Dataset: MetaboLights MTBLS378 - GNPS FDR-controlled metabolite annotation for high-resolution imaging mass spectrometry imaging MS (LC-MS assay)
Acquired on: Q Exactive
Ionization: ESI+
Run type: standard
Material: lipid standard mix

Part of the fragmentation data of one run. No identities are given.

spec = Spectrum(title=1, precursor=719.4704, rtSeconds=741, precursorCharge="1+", Mz=[719.4709, 710.4489, 701.4568, 631.3885, 604.5369, 479.2676, 334.7183, 311.6722, 184.0733, 121.9982, 71.0244], rel=[100, 2, 3, 6, 31, 2, 2, 2, 24, 1, 1])

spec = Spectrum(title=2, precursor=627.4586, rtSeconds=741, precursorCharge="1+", Mz=[627.4639, 610.4343, 609.4543, 550.4112, 549.8950, 522.3973, 494.3474, 438.2851, 420.2775, 331.8973, 328.2265, 326.1620, 308.1798, 308.1494, 184.0737, 132.8346, 59.9645, 50.0549], rel=[100, 8, 2, 15, 1, 2, 8, 23, 3, 1, 1, 6, 1, 17, 17, 1, 1, 1])

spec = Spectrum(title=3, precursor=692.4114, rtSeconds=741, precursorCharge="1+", Mz=[692.4177, 682.9297, 674.4109, 658.4108, 592.3200, 577.5185, 552.2949, 184.0737, 104.1076, 71.1052, 71.1008], rel=[100, 1, 37, 12, 2, 9, 1, 40, 1, 2, 10])

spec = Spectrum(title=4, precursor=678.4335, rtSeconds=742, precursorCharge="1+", Mz=[678.4376, 660.4227, 644.4296, 643.4576, 642.4088, 184.0735], rel=[100, 44, 23, 10, 4, 96])

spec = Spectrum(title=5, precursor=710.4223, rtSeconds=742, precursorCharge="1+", Mz=[710.4244, 692.4167, 676.4125, 647.4874, 629.4777, 611.4656, 598.9150, 529.3937, 440.9202, 347.9888, 297.2946, 184.0735, 182.1121, 53.0563], rel=[100, 7, 5, 5, 22, 12, 4, 6, 3, 3, 3, 70, 3, 2])

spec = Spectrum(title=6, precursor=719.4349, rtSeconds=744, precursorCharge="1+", Mz=[710.4431, 701.4370, 631.3820, 604.5380, 540.3582, 309.9427, 282.1423, 199.2218, 198.8182, 184.0733, 180.8142, 168.0278, 130.8632, 124.9448, 102.1017], rel=[6, 7, 7, 100, 6, 5, 5, 5, 5, 89, 5, 5, 5, 5, 4])

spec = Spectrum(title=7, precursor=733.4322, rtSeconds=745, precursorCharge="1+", Mz=[733.4350, 724.4305, 723.6852, 715.4338, 619.6039, 205.1652, 184.0734, 145.0345, 113.1095, 70.8800], rel=[78, 7, 11, 11, 7, 6, 100, 5, 5, 5])

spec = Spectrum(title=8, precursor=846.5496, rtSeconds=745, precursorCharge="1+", Mz=[846.5502, 828.5389, 812.5442, 810.5284, 794.5340, 674.4389, 660.4237, 184.0735], rel=[100, 24, 10, 8, 10, 3, 2, 51])

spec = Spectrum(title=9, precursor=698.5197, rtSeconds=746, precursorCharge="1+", Mz=[698.5201, 645.4686, 629.4780, 627.4583, 611.4598, 563.3870, 545.3835, 529.3856, 527.3746, 515.3747, 505.3519, 489.3578, 423.2747, 351.2525, 335.2574, 277.2167, 269.1757, 261.2220, 259.2057, 229.1437, 227.1281, 184.0735], rel=[25, 24, 91, 8, 25, 30, 47, 57, 9, 17, 29, 29, 18, 58, 7, 21, 18, 18, 9, 39, 27, 100])

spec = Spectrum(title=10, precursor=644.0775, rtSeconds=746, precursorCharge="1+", Mz=[644.0718, 626.4929, 587.0845, 546.3504, 536.0820, 511.5629, 417.3705, 411.9073, 396.8049, 341.2507, 244.2930, 184.0735, 101.8931, 74.9093, 72.9254], rel=[18, 50, 6, 9, 5, 5, 5, 6, 4, 6, 5, 100, 5, 4, 5])

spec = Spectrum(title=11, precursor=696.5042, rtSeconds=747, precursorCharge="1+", Mz=[691.4343, 687.4280, 645.4695, 643.4567, 627.4633, 561.3785, 545.3808, 543.3690, 521.3486, 505.3517, 496.3388, 367.2484, 351.2534, 335.2596, 293.2100, 277.2164, 267.1593, 261.2220, 229.1437, 184.0733, 151.1117, 104.1081], rel=[4, 4, 19, 24, 79, 100, 5, 20, 33, 22, 4, 38, 33, 5, 23, 45, 5, 5, 5, 48, 3, 3])

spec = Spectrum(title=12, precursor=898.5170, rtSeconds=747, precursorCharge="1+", Mz=[898.5292, 889.5364, 889.0447, 881.5566, 880.4941, 864.5156, 862.5114, 844.5352, 250.0739, 184.0737], rel=[100, 2, 2, 2, 34, 15, 2, 2, 1, 45])
